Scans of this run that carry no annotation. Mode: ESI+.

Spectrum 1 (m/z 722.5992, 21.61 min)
184.0694 100
185.0459 29
186.0652 13

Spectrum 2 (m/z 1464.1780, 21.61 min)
720.5673 100
734.5811 11
743.8898 7
744.6045 60
745.3087 2
758.5862 12
903.6099 4
927.6244 7
1405.2449 4

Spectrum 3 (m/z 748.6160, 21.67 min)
184.0498 100
185.0259 25
186.0283 8
386.2772 5
465.2922 2
483.3689 2
607.5289 9
625.5896 5
705.5069 69

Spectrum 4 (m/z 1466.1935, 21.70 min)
720.5609 100
721.6199 6
722.6823 3
734.6378 11
744.6152 3
746.0060 14
746.6487 94
760.6580 15
903.6243 6
929.8124 8
1407.1846 4

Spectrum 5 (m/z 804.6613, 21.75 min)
120.9665 23
146.9824 20
164.0091 38
184.0742 100
185.0774 22
186.0785 24
321.3369 5
355.3208 5
386.2787 15
387.2815 10
415.3254 7
447.8011 5
457.2740 5
464.3536 7
641.5484 19
663.5359 67
745.5229 18
761.5223 13

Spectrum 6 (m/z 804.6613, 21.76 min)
184.0033 12
386.4419 14
390.1859 11
415.4592 10
418.3538 20
419.3768 35
420.3896 25
464.4070 9
605.5289 27
619.5319 72
621.7093 8
663.5470 93
744.7793 7
745.5875 51
746.5893 46
761.4805 100
762.4649 9
786.5880 22

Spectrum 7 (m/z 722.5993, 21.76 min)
184.0261 100
185.0372 28
186.0367 16
705.4758 9

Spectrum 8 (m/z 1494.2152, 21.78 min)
746.6495 70
747.6531 100
748.6611 55
760.6534 9
761.6559 15
762.6295 8
929.6753 4
930.6774 8
931.6470 7
1434.2545 3
1435.2549 6

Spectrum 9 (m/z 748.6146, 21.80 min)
184.0713 100
185.0598 28
186.0752 11

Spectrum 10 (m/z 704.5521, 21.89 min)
95.0860 5
97.1018 4
109.1021 4
184.0746 12
265.2545 3
266.2832 9
267.2881 9
268.2926 5
313.2748 9
314.2789 10
315.2829 7
339.2908 63
340.2943 100
341.2972 68
364.2644 8
365.2661 12
366.2670 8
686.5444 3

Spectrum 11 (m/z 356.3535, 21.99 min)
106.0134 3
111.0285 20
227.1768 3
243.2869 14
265.2124 10
268.0994 3
312.6796 6
356.3578 100

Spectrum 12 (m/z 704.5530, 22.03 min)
97.1018 9
135.1171 5
184.0742 19
266.2560 4
266.2845 7
267.2896 9
295.3202 5
311.2597 17
312.2631 25
313.2662 9
339.2910 56
340.2942 100
341.2970 61
364.2617 7
365.2664 10
366.2667 7
563.5429 7
686.5468 4

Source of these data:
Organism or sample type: Homo sapiens
Acquired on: LTQ Orbitrap Velos
Treatment: viral protein orf7b plasmid
Time: 48 h
Material: cells
Strain: HEK293T
Study: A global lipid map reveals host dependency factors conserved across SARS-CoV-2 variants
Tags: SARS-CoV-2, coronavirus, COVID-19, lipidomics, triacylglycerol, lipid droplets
